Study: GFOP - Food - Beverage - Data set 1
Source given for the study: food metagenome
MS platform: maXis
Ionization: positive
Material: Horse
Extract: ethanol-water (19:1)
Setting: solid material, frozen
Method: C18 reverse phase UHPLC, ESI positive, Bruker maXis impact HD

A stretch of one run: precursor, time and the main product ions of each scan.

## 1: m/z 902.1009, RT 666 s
strong (>30%): 902.101
medium (5-30%): 601.520
weak (<5%): 899.615 765.494 707.456 602.521 577.522 533.330 475.288 417.244 305.981 296.054 184.073 87.046

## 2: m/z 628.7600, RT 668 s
strong (>30%): 628.759
weak (<5%): 626.385 625.389 625.300 513.251 505.342

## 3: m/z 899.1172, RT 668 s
strong (>30%): 823.538 765.499 707.457 649.417 601.518 591.373 577.522 533.326 475.288 417.249 296.051 200.121 184.075 157.122

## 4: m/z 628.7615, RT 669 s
strong (>30%): 628.762
weak (<5%): 625.394 625.306 586.533 505.330 467.309 319.223

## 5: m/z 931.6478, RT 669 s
strong (>30%): 931.645
medium (5-30%): 326.063 184.072
weak (<5%): 901.581 782.574 762.602 760.585 679.452 627.542 625.511 447.292 215.144 164.008 157.103

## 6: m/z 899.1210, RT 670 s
strong (>30%): 896.561 601.521 577.526 533.332 305.982 296.050 200.123
medium (5-30%): 897.554 823.530 707.456 649.407 591.373 475.289 87.047

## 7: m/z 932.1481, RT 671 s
strong (>30%): 932.146
medium (5-30%): 930.629 184.073
weak (<5%): 782.566 762.603 737.495 729.492 679.458 625.523 505.335 447.295 389.254 326.061 215.146

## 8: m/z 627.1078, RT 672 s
strong (>30%): 625.389 624.379 624.035 467.316
medium (5-30%): 625.312 625.038 621.413 563.378 505.337 438.281 409.766 409.267 389.246 175.135

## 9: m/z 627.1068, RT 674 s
strong (>30%): 625.303 624.379 624.030 563.379 505.341
medium (5-30%): 625.492 625.388 625.037 623.377 474.321 447.294 389.253 331.210 319.219

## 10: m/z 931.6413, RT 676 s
strong (>30%): 931.633
medium (5-30%): 184.073
weak (<5%): 929.153 928.662 823.543 782.567 765.499 707.455 649.415 591.372 533.332 475.291 326.061 200.122

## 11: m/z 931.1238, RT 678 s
strong (>30%): 931.122
weak (<5%): 929.150 928.655 928.137 823.541 765.499 707.459 649.419 591.377 533.330 475.294 326.062 184.075 157.125

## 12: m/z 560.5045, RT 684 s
strong (>30%): 560.504
weak (<5%): 515.316

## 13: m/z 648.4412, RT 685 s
strong (>30%): 648.443
medium (5-30%): 264.269
weak (<5%): 643.179 563.381 467.306 447.293 389.256 371.242 282.286

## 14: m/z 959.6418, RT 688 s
strong (>30%): 959.641
weak (<5%): 957.663 957.152 937.641 823.533 765.496 737.504 649.413 621.416 591.375 563.380 475.284 200.122 87.045

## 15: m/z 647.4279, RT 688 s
strong (>30%): 647.425 264.268
medium (5-30%): 505.334 438.287 282.278
weak (<5%): 645.447 632.638 632.424 632.093 525.353 447.294 409.266 389.247 265.271

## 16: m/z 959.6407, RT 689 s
strong (>30%): 959.639
weak (<5%): 957.661 957.162 765.495 737.499 707.458 679.459 649.425 591.372 533.333 475.290 157.122 99.082 87.046

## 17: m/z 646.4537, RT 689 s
strong (>30%): 264.269
medium (5-30%): 632.623 632.433 621.431 587.468 505.340 496.330 447.284 438.290 409.269 389.251 371.240 282.282 252.268

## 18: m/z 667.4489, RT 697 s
strong (>30%): 667.452
weak (<5%): 651.434 157.105

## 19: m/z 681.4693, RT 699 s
strong (>30%): 614.485 613.482
medium (5-30%): 678.416 615.486 317.206
weak (<5%): 678.468

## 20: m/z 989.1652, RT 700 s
strong (>30%): 989.164
weak (<5%): 987.174 986.692 986.185 966.166 881.588 824.546 823.542 765.495 707.452 679.447 649.418 591.382 157.121

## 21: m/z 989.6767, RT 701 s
strong (>30%): 989.673
weak (<5%): 987.701 987.184 986.678 986.196 823.533 765.504 707.457 591.381 533.331 475.288 206.137 157.122 87.042

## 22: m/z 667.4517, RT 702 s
strong (>30%): 667.452
weak (<5%): 665.522 665.404 652.106 651.774 651.428 621.417 563.376 533.334 525.346 475.286 438.289 389.255 351.226

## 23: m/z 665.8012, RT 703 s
strong (>30%): 652.099 651.767 651.437 621.414 563.369 539.353 510.563 496.831 475.267 447.299 409.766 389.249

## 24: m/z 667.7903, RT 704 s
strong (>30%): 667.790
weak (<5%): 665.520 652.440 652.118 651.767 651.429 649.422 621.432 563.379 533.328 496.326 447.298 438.286 409.268

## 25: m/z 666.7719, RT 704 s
strong (>30%): 666.771
medium (5-30%): 651.442 467.307 447.291
weak (<5%): 652.099 651.763 621.411 536.580 505.329 496.830 496.336 423.268 410.272

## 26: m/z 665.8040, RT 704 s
strong (>30%): 651.763 651.427 649.410 621.408 563.382 505.333 496.837 496.334 467.817 447.292 438.289 429.286 389.251 157.104

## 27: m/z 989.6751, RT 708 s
strong (>30%): 989.680
weak (<5%): 987.701 856.754 855.732 737.498 157.124 117.086

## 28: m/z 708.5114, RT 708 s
strong (>30%): 664.458 663.455 608.394 607.394 551.329 495.269
medium (5-30%): 708.506 665.463 609.398 552.332 496.271 439.205
weak (<5%): 607.288 553.333

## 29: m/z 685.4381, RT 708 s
strong (>30%): 685.438

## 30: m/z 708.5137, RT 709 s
strong (>30%): 664.460 663.456 608.394 607.392 552.335 551.330 495.269
medium (5-30%): 708.517 665.465 609.396 553.339 496.270 439.207

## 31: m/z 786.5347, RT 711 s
strong (>30%): 184.073 125.083 124.087
medium (5-30%): 784.582 663.454 607.391 551.329 495.268 146.982 123.092
weak (<5%): 783.571

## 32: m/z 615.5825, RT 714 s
strong (>30%): 615.583
weak (<5%): 613.412

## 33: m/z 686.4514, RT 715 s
strong (>30%): 686.453
medium (5-30%): 683.446
weak (<5%): 684.429 683.547 671.786 671.456 671.117 670.786 568.376 481.305 365.225

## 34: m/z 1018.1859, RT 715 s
strong (>30%): 1018.183
weak (<5%): 1015.697 1015.174 881.769 881.570 823.538 765.503 707.449 649.404 591.381 417.251 200.124 87.045

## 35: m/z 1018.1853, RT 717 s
strong (>30%): 1018.183
weak (<5%): 1015.685 881.747 855.743 823.545 765.514 707.457 649.407 200.124

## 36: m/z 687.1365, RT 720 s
strong (>30%): 687.136
medium (5-30%): 685.436
weak (<5%): 685.345 684.437 679.478 671.778 671.450 671.122 670.789 621.425 616.507 615.500 563.362 380.243

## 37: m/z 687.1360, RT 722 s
strong (>30%): 687.137
medium (5-30%): 685.440
weak (<5%): 671.127 616.501 615.498 563.468 525.350 505.340 496.828 496.331 467.305 447.292 380.237 215.149

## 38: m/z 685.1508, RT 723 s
strong (>30%): 683.425 615.496 505.336
medium (5-30%): 679.456 671.112 621.425 617.510 616.494 496.323 438.289 409.259

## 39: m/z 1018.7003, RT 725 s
strong (>30%): 1018.704
weak (<5%): 855.753

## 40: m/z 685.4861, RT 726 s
strong (>30%): 616.501 615.501
medium (5-30%): 683.442 683.383 617.512 525.350 505.347 496.337 447.292 438.285 186.131

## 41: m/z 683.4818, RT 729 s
strong (>30%): 616.499 615.498
medium (5-30%): 681.410 617.501
weak (<5%): 680.470 467.309 438.285

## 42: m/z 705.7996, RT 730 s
strong (>30%): 705.797
medium (5-30%): 690.471 642.513 641.516
weak (<5%): 691.135 690.789 690.125 686.754 663.459 452.288

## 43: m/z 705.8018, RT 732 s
strong (>30%): 705.800
medium (5-30%): 690.464 690.137 641.514
weak (<5%): 691.142 690.800 481.301 394.244

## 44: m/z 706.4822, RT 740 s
strong (>30%): 706.484
weak (<5%): 690.471 447.298

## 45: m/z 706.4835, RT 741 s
strong (>30%): 706.483
weak (<5%): 447.292 438.289 409.262 389.253

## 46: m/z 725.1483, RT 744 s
strong (>30%): 725.145
medium (5-30%): 710.146 709.808 706.490 706.154 686.450 685.439
weak (<5%): 709.478 706.821 184.069

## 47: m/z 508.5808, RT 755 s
strong (>30%): 508.582
medium (5-30%): 492.558

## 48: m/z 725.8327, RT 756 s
strong (>30%): 725.828
medium (5-30%): 686.437 685.437 592.503 591.495
weak (<5%): 423.266

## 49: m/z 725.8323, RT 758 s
strong (>30%): 725.832
medium (5-30%): 685.434 591.500
weak (<5%): 592.500

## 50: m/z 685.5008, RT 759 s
strong (>30%): 618.521 617.515
medium (5-30%): 683.431 683.372 682.568 619.518 369.345 87.045
weak (<5%): 683.533

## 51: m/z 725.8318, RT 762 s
strong (>30%): 725.830
medium (5-30%): 685.430
weak (<5%): 686.426

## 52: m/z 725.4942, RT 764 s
strong (>30%): 725.496
medium (5-30%): 685.439
weak (<5%): 686.449 525.354

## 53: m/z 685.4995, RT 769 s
strong (>30%): 618.514 617.512
medium (5-30%): 683.451 619.519
weak (<5%): 339.290

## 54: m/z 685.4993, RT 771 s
strong (>30%): 618.516 617.511
medium (5-30%): 683.441 619.524
weak (<5%): 617.410
